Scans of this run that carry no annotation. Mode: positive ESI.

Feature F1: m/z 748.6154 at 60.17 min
184.0000:999 184.9899:215 185.9946:72 364.2859:170 385.3015:58 605.6420:67 606.6655:84 607.6581:679 730.6990:46

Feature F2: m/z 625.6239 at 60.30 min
221.0871:87 222.0031:32 295.1918:47 296.1799:40 339.3639:31 355.1466:60 356.1467:85 369.0691:97 370.1351:134 566.7137:300 567.6865:999 569.5079:587 606.8084:151 607.7050:299 608.3400:81 625.6322:372

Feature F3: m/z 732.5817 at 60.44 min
184.0734:999 339.2895:197 340.2929:312 341.2958:191 364.2614:81 365.2649:116 366.2673:59 367.3211:396 368.3244:693 369.3270:490 392.2926:31 393.2966:49 394.2990:30

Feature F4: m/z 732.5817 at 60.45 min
184.0020:192 339.3084:81 340.3168:131 341.3054:65 364.3102:726 365.3122:999 366.2903:492 367.3446:171 368.3632:317 369.3491:194 392.3364:352 393.3358:543 394.3217:329 419.3699:40 591.6572:37 713.7429:88 714.6714:450

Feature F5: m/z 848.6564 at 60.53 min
124.9997:19 184.0733:618 848.6576:999

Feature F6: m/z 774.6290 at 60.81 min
184.0267:999 184.9902:199 185.9900:41 505.4841:43

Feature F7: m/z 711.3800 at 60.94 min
307.2772:44 308.2714:36 319.2993:231 337.2714:999 340.0300:232 441.3431:59 442.3380:99 443.3052:38 564.5579:97 565.6066:422 586.6407:87 587.6570:205 590.6259:369 591.6249:208 612.6498:377 613.5869:177 692.8820:105 694.2059:726

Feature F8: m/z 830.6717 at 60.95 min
183.9935:175 184.9844:38 385.2818:215 446.3777:999 631.6318:41 645.6396:60 689.7380:43 787.6088:74 812.7074:146

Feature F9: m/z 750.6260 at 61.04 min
124.9997:43 184.0732:999 185.0767:265 186.0773:102 294.3157:44 626.5827:54

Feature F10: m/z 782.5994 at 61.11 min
95.0854:50 109.1008:47 119.0854:48 121.1016:39 146.9818:972 184.0733:999 203.1799:56 264.2684:95 322.3463:72 323.3506:75 324.3506:40 361.2743:110 362.2775:135 363.2815:81 420.3243:58 421.3279:85 422.3294:41 467.2508:60 577.5123:360 577.5926:50 599.4982:536 723.5297:157

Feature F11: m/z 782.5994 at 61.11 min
361.2986:152 362.2862:208 363.2609:86 390.3076:95 392.3007:38 393.3350:71 420.3610:748 421.3463:999 422.3269:434 599.5838:48 602.6088:35 641.6670:455 723.5641:412 763.6769:162 764.6441:227

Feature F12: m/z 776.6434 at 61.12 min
183.9880:999 184.9881:212 185.9762:48 652.6922:464

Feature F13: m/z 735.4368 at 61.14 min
183.9966:762 185.0512:54 307.3522:41 322.0047:251 361.3967:333 379.3575:999 589.6178:249 591.6574:63 592.6519:141 593.6750:558 594.6689:349 611.5763:485 615.7474:55 637.5649:86 716.5594:32 717.8023:131 718.4694:327

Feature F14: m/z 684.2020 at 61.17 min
147.0656:80 149.0448:258 167.0556:38 207.0325:77 221.0843:439 223.0639:65 225.0429:266 239.0950:134 266.9990:87 281.0511:167 285.0097:166 299.0616:115 341.0176:999 355.0700:648 359.0285:740 400.9844:163 415.0371:31 418.9948:44 429.0883:391 475.0027:73

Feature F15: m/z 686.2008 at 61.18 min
149.0449:525 221.0844:660 222.0846:190 223.0796:204 225.0433:386 239.0952:214 281.0512:210 285.0097:199 299.0617:175 341.0176:927 342.0183:498 343.0153:999 355.0701:653 356.0704:345 357.0677:652 359.0286:734 360.0293:409 361.0261:798 402.9825:245 429.0886:218 430.0894:192 431.0869:538

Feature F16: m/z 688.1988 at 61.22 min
149.0450:437 221.0842:439 223.0807:406 225.0443:209 227.0392:207 341.0176:368 342.0179:390 343.0155:999 344.0153:498 345.0129:372 355.0708:209 356.0712:222 357.0674:675 358.0682:270 359.0585:320 360.0289:317 361.0262:790 362.0257:310 363.0247:361 431.0863:420 432.0885:200 433.0849:292

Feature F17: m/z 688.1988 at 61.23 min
341.1827:34 342.1757:39 343.0731:137 344.0883:34 345.1022:69 355.0845:57 356.1228:80 357.1310:183 358.1108:97 359.0984:101 429.1661:163 430.1265:264 431.1442:999 432.1407:559 433.1292:858 671.3510:43

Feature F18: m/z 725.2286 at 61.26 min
361.4092:219 362.3887:132 364.3082:999 365.3513:375 386.3823:63 468.5075:34 578.6669:44 579.7592:40 600.6721:200 601.7765:80 627.7700:67 666.6287:241 681.6966:275 682.6526:161 706.7798:203 707.6982:272 708.7214:40

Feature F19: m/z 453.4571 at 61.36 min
360.4221:39 361.4053:46 378.4146:132 379.4073:156 380.4358:35 381.4184:37 397.4685:126 398.4559:909 399.4355:999

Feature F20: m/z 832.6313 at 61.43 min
387.3234:272 446.3961:999 472.4174:48 691.8081:50 814.7410:114

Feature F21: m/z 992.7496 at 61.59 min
322.1979:113 330.1599:185 354.2012:127 355.2081:118 358.3064:147 369.4138:179 386.4036:189 388.0290:129 389.1719:100 577.6031:262 635.6862:652 645.6539:103 649.4672:173 724.7115:138 810.8086:185 812.9351:109 932.4722:157 933.7816:631 939.9125:151 951.1941:117 974.8241:999 975.7892:364

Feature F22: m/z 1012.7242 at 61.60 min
850.6733:147 851.6772:50 1012.7266:999

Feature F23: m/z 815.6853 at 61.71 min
183.9693:999 184.9797:251 185.9767:71 630.6146:30 797.7271:252

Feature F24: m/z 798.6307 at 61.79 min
146.9818:52 184.0733:999 264.2687:72 265.2719:54 592.5743:61 614.5568:30 617.6055:30 738.5490:228 739.5521:116 798.6316:68

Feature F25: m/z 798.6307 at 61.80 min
184.0585:166 616.8881:63 617.7875:280 618.7602:98 619.7880:35 635.7781:131 636.7913:38 737.9979:137 738.7448:999 739.6524:322 754.6927:41

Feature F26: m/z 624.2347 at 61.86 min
147.0656:98 149.0448:360 167.0550:40 207.0323:168 209.0118:42 221.0843:999 225.0429:564 239.0949:317 281.0509:302 295.1029:355 299.0617:213 313.1132:42 355.0703:70 369.1217:117 605.6453:34

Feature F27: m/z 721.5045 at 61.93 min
184.0391:999 185.0403:109 241.2694:37 579.7656:35 580.6688:174 661.7229:31 663.8261:57 702.9074:41 703.8489:79

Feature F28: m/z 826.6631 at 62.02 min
183.9849:795 184.9850:153 185.9800:41 627.6268:216 684.7813:42 685.7027:999 725.5784:46 766.5471:43 767.6344:89 826.6668:113

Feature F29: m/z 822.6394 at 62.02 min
97.1009:33 120.9661:78 124.9998:34 146.9818:246 164.0083:121 184.0733:999 617.5865:163 639.5691:119 659.5968:134 681.5793:133 763.5602:265

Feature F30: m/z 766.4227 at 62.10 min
95.0849:38 120.9659:186 121.1009:48 135.1167:40 145.9976:35 146.9815:145 164.0082:278 184.0732:999 185.0767:40 264.2676:30 279.2687:46 293.2827:40 294.3147:71 295.3168:44 321.3151:45 603.5723:81 625.5587:74 668.4762:158 707.5012:123 723.5297:311

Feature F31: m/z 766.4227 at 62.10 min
183.9216:136 406.2971:40 414.2888:37 428.3595:49 625.5601:157 641.7040:42 643.7574:38 668.5580:144 707.5380:556 723.5553:999 748.8982:34 749.7501:33

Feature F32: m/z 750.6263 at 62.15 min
184.0732:999 185.0769:283 186.0773:110 626.5839:156

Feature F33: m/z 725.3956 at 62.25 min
333.3754:214 340.1034:250 351.3817:999 707.7109:166 708.4755:443

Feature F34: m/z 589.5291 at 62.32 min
265.2547:58 267.3124:45 307.3388:197 459.5237:41 501.4961:35 505.5745:41 515.5055:41 529.6317:73 531.5391:128 533.6670:81 543.6974:81 553.6940:119 559.9333:36 564.2849:31 571.6119:999 572.6712:241 573.6578:50

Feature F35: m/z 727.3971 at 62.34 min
280.3151:54 334.3864:110 340.0279:158 340.9545:64 342.0695:274 351.3699:999 352.4158:502 363.4039:105 364.3870:83 439.4416:31 631.4879:39 668.5364:116 669.4421:34 708.1186:51 709.3945:407 710.4234:752

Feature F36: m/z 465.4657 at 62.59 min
373.4295:46 391.4572:156 393.4472:33 411.4757:999

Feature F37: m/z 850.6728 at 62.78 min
184.0735:155 850.6739:999

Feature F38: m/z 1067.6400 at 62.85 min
787.3323:143 843.3938:750 844.3977:52 899.4565:964 900.4614:65 955.5190:999 956.5200:76 1011.5815:209

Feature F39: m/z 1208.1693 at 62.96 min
402.3309:75 583.4315:95 585.1757:91 598.9101:152 615.7838:999 625.8556:87 643.5831:77 800.8652:82 804.9598:188 828.1287:84 837.8643:110 847.7090:81 872.7367:191 897.0836:132 898.8242:77 938.2670:126 1056.6556:138 1123.3439:85 1123.9633:183 1178.2134:158 1190.1836:295 1191.1849:289

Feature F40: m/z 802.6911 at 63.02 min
124.9998:46 184.0733:999 185.0769:128

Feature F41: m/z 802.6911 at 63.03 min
184.0038:999 184.9736:128 661.8013:47 759.6437:31 783.8367:45 784.7942:102

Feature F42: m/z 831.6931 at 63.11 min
184.0023:210 185.0648:32 385.3196:222 448.4313:999 789.6797:50 814.7547:212

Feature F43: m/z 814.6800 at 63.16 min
183.9919:999 184.9727:61 629.7479:135 673.7080:699 754.7013:145 755.6996:60 795.7729:66 796.7794:114

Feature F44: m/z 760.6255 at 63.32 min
184.0284:302 281.0695:46 339.3334:44 340.4049:53 364.3211:117 365.3202:136 366.3137:61 368.3842:46 392.3744:118 393.3707:142 394.3700:71 396.4315:50 397.4081:32 420.3929:171 421.4091:255 422.4028:138 431.2397:33 505.1774:70 619.6907:999 741.7588:52 742.7281:129

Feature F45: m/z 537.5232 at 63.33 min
99.0549:86 113.0614:68 127.0700:131 137.0489:69 141.0160:193 155.1842:182 169.0895:137 183.1222:85 225.1732:368 239.1754:139 257.2169:84 263.2939:298 281.2271:999 282.2487:58 297.3057:338 351.3928:206 369.4453:71 379.4399:225 447.4987:64 518.7566:51 519.5828:276 520.2528:153

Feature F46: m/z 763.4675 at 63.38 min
184.0734:999 185.0770:118 186.0777:34 322.0144:43

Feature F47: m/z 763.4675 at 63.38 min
183.9813:799 184.9747:114 280.9893:127 282.0011:145 283.0073:211 284.0326:146 321.9843:233 389.4126:453 407.3926:999 431.1360:95 432.0945:156 433.1208:81 434.1124:86 505.1870:123 506.1317:290 507.1354:200 508.1169:212 620.6951:78 621.6961:407 622.6677:173 665.7086:72 746.2983:366

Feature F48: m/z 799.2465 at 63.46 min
184.0325:999 185.0582:58 436.4838:30 530.5026:33 591.7057:39 615.6925:63 618.8815:36 636.8589:30 657.7242:170 658.8075:140 659.6737:30 738.6720:216 739.7250:921 740.6911:221 741.6837:40 755.6954:57 756.5916:58 780.7626:80 781.8591:219

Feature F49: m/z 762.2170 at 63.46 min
147.0657:50 149.0448:137 151.0415:48 184.0733:999 185.0770:119 221.0841:60 223.0812:54 225.0435:45 281.0512:107 282.0513:77 283.0482:126 284.0492:39 299.0616:79 300.0622:42 301.0591:98 341.0172:42 342.0175:50 343.0152:98 344.0144:42 357.0683:56 361.0261:82 417.0347:79

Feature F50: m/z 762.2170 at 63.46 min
183.9838:535 185.0707:79 281.0222:451 282.1112:298 283.0019:572 283.9884:178 284.9823:165 300.2171:95 301.0538:111 343.0037:124 357.1075:107 430.1048:111 431.1321:385 432.1875:201 433.1204:263 503.2082:90 504.1587:147 505.1531:682 506.1329:413 507.1301:733 620.6854:999 621.7255:289

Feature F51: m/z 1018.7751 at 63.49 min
406.3525:65 407.3489:82 416.3746:81 575.3913:62 658.6960:88 666.6030:62 676.8461:103 778.6794:67 801.3700:62 826.8431:73 835.2677:79 838.9584:145 856.5415:999 904.7100:61 915.3137:86 958.7083:386 959.7737:120 961.0195:136 962.8654:163 983.1954:66 1000.7742:493 1001.7680:126

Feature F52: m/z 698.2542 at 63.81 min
147.0656:173 149.0448:597 167.0555:81 207.0324:263 209.0116:66 221.0843:999 225.0429:769 239.0950:328 281.0511:464 285.0096:38 295.1028:92 299.0617:335 355.0703:51

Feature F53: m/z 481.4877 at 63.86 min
388.4531:41 406.4832:171 407.4530:33 408.4933:38 426.5076:999 427.4683:195

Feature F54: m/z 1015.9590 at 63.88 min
280.2330:154 402.3105:186 429.4234:316 431.4283:381 432.2875:181 519.5961:392 520.6610:471 617.6143:141 705.7557:211 707.4106:227 708.5479:330 734.7491:346 740.5331:139 853.9194:238 854.7611:150 870.8492:207 892.7033:357 927.9039:196 952.8876:177 956.2363:999 997.9351:952 1005.4394:316

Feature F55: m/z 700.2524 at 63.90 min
147.0657:143 149.0448:565 151.0414:102 167.0547:87 207.0324:197 221.0842:999 222.0847:280 223.0809:319 225.0427:576 226.0430:140 227.0389:164 239.0951:262 241.0917:112 281.0509:322 282.0507:110 283.0477:164 295.1026:281 296.1039:115 297.1000:142 299.0615:193 301.0588:126 371.1189:85

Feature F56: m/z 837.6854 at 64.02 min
654.8193:40 696.8339:43 778.1508:52 778.7894:999

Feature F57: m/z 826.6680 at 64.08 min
184.0132:999 504.4560:30 627.7672:81 684.7849:47 685.7458:176 725.6364:30 766.7228:291 767.8387:400 782.6993:90 783.7040:168

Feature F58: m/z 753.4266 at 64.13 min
340.0518:206 361.4362:354 379.4308:999 735.7540:98 736.4783:284

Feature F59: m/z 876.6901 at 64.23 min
184.0096:371 691.8220:46 734.7894:69 735.7608:999 816.8080:120 817.7667:60 832.6519:75 833.7280:43

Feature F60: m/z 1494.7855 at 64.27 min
700.7463:510 734.6846:482 746.8283:856 748.7975:412 790.9379:340 877.9086:582 891.4736:606 892.6820:999 893.6561:701 896.0371:815 918.1611:422 919.9016:660 932.6321:438 1096.2025:273 1214.8401:314 1316.7163:407 1320.2872:366 1322.1530:483 1324.1969:330 1406.1949:339 1420.5729:275 1477.4386:714

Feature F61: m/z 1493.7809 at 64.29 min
639.3474:504 673.8826:288 702.8268:380 720.8466:694 746.5809:342 786.6312:278 871.6482:449 874.8848:371 877.6499:424 889.8546:396 891.5378:649 895.8828:314 897.5620:350 898.5309:416 920.5427:651 921.3831:999 1187.0935:298 1190.9880:361 1362.3833:258 1434.1508:292 1475.6069:393 1476.2257:309

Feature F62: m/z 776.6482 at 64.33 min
184.0196:999 184.9920:123 392.3558:48 635.7562:89 652.7302:31

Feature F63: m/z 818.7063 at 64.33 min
124.9998:42 184.0734:999 185.0769:300 186.0777:191

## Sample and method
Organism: Homo sapiens
Mass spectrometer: LTQ Orbitrap Velos
Preparation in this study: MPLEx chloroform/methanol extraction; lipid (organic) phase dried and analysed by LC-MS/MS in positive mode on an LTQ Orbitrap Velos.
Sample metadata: material: Calu-3 2B4 cells; method: lipidomics, positive mode; time: 12 hours; treatment: MERS-CoV delta16 mutant infection
Data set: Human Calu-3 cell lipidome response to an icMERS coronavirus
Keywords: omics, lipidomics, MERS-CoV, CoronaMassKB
